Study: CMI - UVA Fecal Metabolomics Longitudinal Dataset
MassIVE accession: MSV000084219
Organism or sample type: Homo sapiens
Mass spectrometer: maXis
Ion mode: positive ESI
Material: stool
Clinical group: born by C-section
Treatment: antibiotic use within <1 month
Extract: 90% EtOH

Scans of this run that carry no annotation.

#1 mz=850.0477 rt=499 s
# minor [≤ 8 %]
149.946 153.000 162.961 165.943 175.987 210.918 212.911 216.952 234.963 243.939 246.918 247.933 248.919 299.931 317.940 319.928 320.913 359.944 429.372 563.965 655.973 693.991 695.984 850.047
# intermediate [8–33 %]
245.936 675.992 809.004
# dominant [> 33 %]
808.001

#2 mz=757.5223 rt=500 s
# minor [≤ 8 %]
95.085 98.060 117.091 121.093 125.096 125.135 136.100 181.884 199.029 247.173 247.997 273.179 275.196 307.032 308.832 365.139 367.726 377.203 409.773 420.366 447.307 465.228 479.266 505.351 746.559 751.934
# intermediate [8–33 %]
184.072
# dominant [> 33 %]
757.515

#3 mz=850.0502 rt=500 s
# minor [≤ 8 %]
164.958 175.988 182.971 212.916 227.926 243.941 245.939 246.920 248.910 267.020 292.993 297.925 299.928 319.932 337.947 359.950 429.374 533.372 543.970 563.981 583.966 675.976 695.994 807.891
# intermediate [8–33 %]
228.909 809.010 850.048
# dominant [> 33 %]
808.002

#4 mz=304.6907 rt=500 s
# intermediate [8–33 %]
86.103 112.965 115.071 116.975 119.051 126.966 128.961 137.061 141.072 141.981 154.018 155.086 162.053 191.108 192.119 205.197 227.012 231.069 239.172 241.263 242.150 243.888 254.028 272.184 285.183 287.206 289.190
# dominant [> 33 %]
139.988

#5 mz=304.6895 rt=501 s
# minor [≤ 8 %]
98.952 202.872 208.079 215.144 250.040
# intermediate [8–33 %]
89.022 107.088 118.966 133.098 135.081 140.990 141.072 141.985 148.967 173.088 175.113 187.993 191.141 192.188 212.238 233.893 245.161 268.191 271.175 280.896 303.119
# dominant [> 33 %]
116.970 139.988

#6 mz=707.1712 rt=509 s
# minor [≤ 8 %]
122.010 135.024 184.076 208.034 224.058 269.010 281.048 282.060 285.013 286.013 300.062 337.256 355.069 356.077 357.063 389.154 430.073
# intermediate [8–33 %]
179.007 209.016 223.064 225.050 301.059 313.268 365.134 371.104 431.092 667.538
# dominant [> 33 %]
707.173

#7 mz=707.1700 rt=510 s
# minor [≤ 8 %]
86.100 87.044 95.053 124.122 135.968 137.097 176.140 223.058 225.065 294.822 298.274 303.231 312.930 347.087 355.270 373.093 383.273 410.284 687.472
# intermediate [8–33 %]
184.071 227.044 251.132 299.063 356.072 357.083 366.142
# dominant [> 33 %]
365.139 707.169

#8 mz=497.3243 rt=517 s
# minor [≤ 8 %]
86.094 98.068 99.117 102.923 115.083 115.967 135.080 151.942 159.982 163.077 177.084 185.078 190.874 197.152 228.037 237.108 267.118 320.214 337.109 337.184 349.811 381.000 381.188 384.383 397.794 427.794 494.317
# dominant [> 33 %]
497.323

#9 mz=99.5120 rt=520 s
# minor [≤ 8 %]
78.996 81.031 84.948 88.026 89.002 97.116
# dominant [> 33 %]
88.004 97.009 98.009

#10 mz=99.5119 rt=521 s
# minor [≤ 8 %]
98.006
# intermediate [8–33 %]
78.999
# dominant [> 33 %]
88.004 97.009

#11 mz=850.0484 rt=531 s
# minor [≤ 8 %]
212.916 225.936 227.929 228.910 236.961 243.941 246.921 247.937 248.914 299.932 319.937 348.978 451.956 460.995 543.958 563.967 635.960 655.983 676.985 810.017 845.587 846.587 850.051
# intermediate [8–33 %]
245.936 675.979 809.005 846.083
# dominant [> 33 %]
808.001

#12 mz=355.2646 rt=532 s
# dominant [> 33 %]
81.069 83.086 84.050 85.028 91.060 93.068 99.063 121.035 121.102 123.041 123.079 133.101 141.004 143.084 147.116 154.904 154.993 167.139 169.097 173.136 175.148 185.136 201.164 225.179 229.173 245.160 246.040 313.311

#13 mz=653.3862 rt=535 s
# minor [≤ 8 %]
81.069 101.094 118.095 123.095 125.092 171.115 199.149 208.917 234.829 242.024 253.268 265.274 273.135 282.281 526.847 558.740 605.497 607.376 614.618 633.628 634.639 650.543 651.522
# intermediate [8–33 %]
264.266 338.114 411.365
# dominant [> 33 %]
337.105 653.389

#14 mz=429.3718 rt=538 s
# minor [≤ 8 %]
85.106 95.087 112.117 119.086 132.082 137.094 169.083 187.146 189.123 192.106 201.124 203.104 204.126 219.133 317.247 373.310 427.227
# intermediate [8–33 %]
109.102 149.099 163.112 167.097 177.095 191.108 205.118 401.343 427.308
# dominant [> 33 %]
165.090 429.375

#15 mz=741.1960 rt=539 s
# intermediate [8–33 %]
108.085 117.090 147.066 149.047 175.131 221.084 225.043 239.096 265.017 285.011 301.061 341.017 344.979 355.069 356.072 360.033 361.036 417.039 429.091 430.092 431.092 503.105
# dominant [> 33 %]
167.054 281.053 299.064 300.064 359.027 415.036

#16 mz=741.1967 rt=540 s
# intermediate [8–33 %]
87.043 108.087 115.076 147.066 149.044 167.057 175.131 207.033 225.043 226.045 239.094 266.995 281.051 283.037 285.010 300.064 301.061 344.984 355.069 360.032 415.037 416.038 503.105 504.109
# dominant [> 33 %]
117.091 299.059 359.032 429.090

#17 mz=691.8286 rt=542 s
# intermediate [8–33 %]
99.079 101.097 118.092 157.107 186.122 195.147 196.139 224.174 244.165 253.192 331.235 389.249 390.257 414.302 415.305 447.298 505.334 621.426 679.462
# dominant [> 33 %]
81.032 87.045 108.085 115.073 117.091 137.106 166.129 175.133 233.177

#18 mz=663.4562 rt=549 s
# minor [≤ 8 %]
83.085 97.066 233.042 295.155 328.086 337.103 441.207 497.256 607.264 661.453
# intermediate [8–33 %]
121.103 251.047 264.269 307.112 384.145 440.199 496.281 551.328 552.329 609.401 661.546
# dominant [> 33 %]
327.076 383.140 439.202 495.267 607.392 608.390 663.457

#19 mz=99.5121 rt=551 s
# minor [≤ 8 %]
78.998 84.945 93.002
# intermediate [8–33 %]
89.003 98.009
# dominant [> 33 %]
88.004 97.010

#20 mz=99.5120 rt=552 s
# minor [≤ 8 %]
88.080 96.985 97.951
# intermediate [8–33 %]
78.999 79.998 88.003 88.999
# dominant [> 33 %]
97.010 98.007

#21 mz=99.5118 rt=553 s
# minor [≤ 8 %]
83.996 93.002 97.065 97.856
# intermediate [8–33 %]
78.996 89.001 98.003
# dominant [> 33 %]
88.004 97.009

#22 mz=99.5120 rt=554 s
# minor [≤ 8 %]
76.937 78.998 79.998 89.000
# intermediate [8–33 %]
83.997 98.006
# dominant [> 33 %]
88.004 97.009

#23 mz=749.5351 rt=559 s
# intermediate [8–33 %]
99.079 101.097 118.092 137.108 157.105 160.146 166.128 196.140 206.140 215.151 215.174 224.167 227.199 233.184 389.252 563.385 621.414 622.417 679.450 737.511 738.512
# dominant [> 33 %]
81.031 87.045 108.084 115.075 117.092 175.132 186.123

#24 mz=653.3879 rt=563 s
# minor [≤ 8 %]
95.084 106.056 109.097 137.058 155.033 181.185 250.250 284.296 302.305 308.261 315.143 340.194 359.391 368.386 382.062 419.177 602.549 610.082 632.640 634.592 635.649 636.594 650.649
# intermediate [8–33 %]
147.111 338.108 634.655
# dominant [> 33 %]
337.106 653.390

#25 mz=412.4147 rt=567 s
# intermediate [8–33 %]
81.069 83.085 95.084 97.102 98.071 107.083 109.095 111.118 125.133 135.113 155.077 158.082 159.118 161.131 165.998 173.121 199.149 212.223 294.152 359.370 369.396 377.378 394.405 399.377 410.156 410.347 410.437
# dominant [> 33 %]
412.417

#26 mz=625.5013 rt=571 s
# minor [≤ 8 %]
204.974 225.934 227.925 229.924 243.940 245.936 246.922 247.931 267.941 269.937 285.963 289.944 290.924 311.947 317.177 331.955 349.969 352.946 393.970 413.974 455.982 475.991 477.990 540.005 606.612
# intermediate [8–33 %]
623.033
# dominant [> 33 %]
622.032 625.503

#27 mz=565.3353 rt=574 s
# minor [≤ 8 %]
81.073 85.083 95.086 131.034 133.100 139.035 140.078 146.031 149.131 153.093 193.123 217.100 262.238 265.133 279.123 282.233 309.326 355.302 453.203 494.241 519.318 528.418 529.421 532.526
# intermediate [8–33 %]
282.267 310.311 527.412
# dominant [> 33 %]
565.332

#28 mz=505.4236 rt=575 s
# minor [≤ 8 %]
87.054 97.062 112.125 119.970 132.085 132.102 135.114 140.982 157.097 169.051 175.115 193.091 210.109 211.998 223.058 254.240 257.196 265.253 282.290 292.234 325.295 387.201 401.178 503.347 503.412
# intermediate [8–33 %]
95.083 250.249
# dominant [> 33 %]
505.425

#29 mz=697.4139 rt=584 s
# minor [≤ 8 %]
85.028 95.087 97.063 101.063 109.025 109.101 117.091 147.117 150.092 156.034 163.114 164.118 175.130 185.135 269.062 283.271 293.186 311.149 331.053 359.147 531.346 635.539 672.064 694.456 694.519 695.546 695.619
# dominant [> 33 %]
697.414

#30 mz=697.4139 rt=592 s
# minor [≤ 8 %]
85.028 99.082 117.955 133.101 139.034 140.046 147.114 152.140 169.081 171.000 187.145 190.070 210.122 213.072 221.005 227.165 233.173 287.111 322.187 323.262 326.906 337.249 372.092 438.295 513.658 695.225 695.479
# dominant [> 33 %]
697.416

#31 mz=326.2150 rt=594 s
# minor [≤ 8 %]
97.103 123.084 174.870 243.176
# intermediate [8–33 %]
85.103 115.966 123.114 126.967 128.962 133.974 148.972 177.169 192.886 194.862 195.108 202.864 210.885 212.882 228.897 230.859 233.905 238.877 243.885 251.912 263.895 279.908 281.900
# dominant [> 33 %]
261.898

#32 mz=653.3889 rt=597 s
# minor [≤ 8 %]
97.065 101.097 108.085 118.084 121.100 138.099 168.902 175.130 177.119 195.081 213.076 265.270 335.147 336.959 337.026 365.138 385.263 453.338 535.441 634.587 649.790 650.527 651.516 651.690
# intermediate [8–33 %]
264.268 338.108
# dominant [> 33 %]
337.108 653.390

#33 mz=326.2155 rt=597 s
# intermediate [8–33 %]
83.049 98.983 118.968 123.074 126.963 136.082 165.056 166.986 181.089 192.871 194.867 202.872 217.885 228.899 229.035 229.857 235.905 251.004 282.917 301.276
# dominant [> 33 %]
210.881 233.901 243.884 251.908 261.893 263.892 279.905 281.898
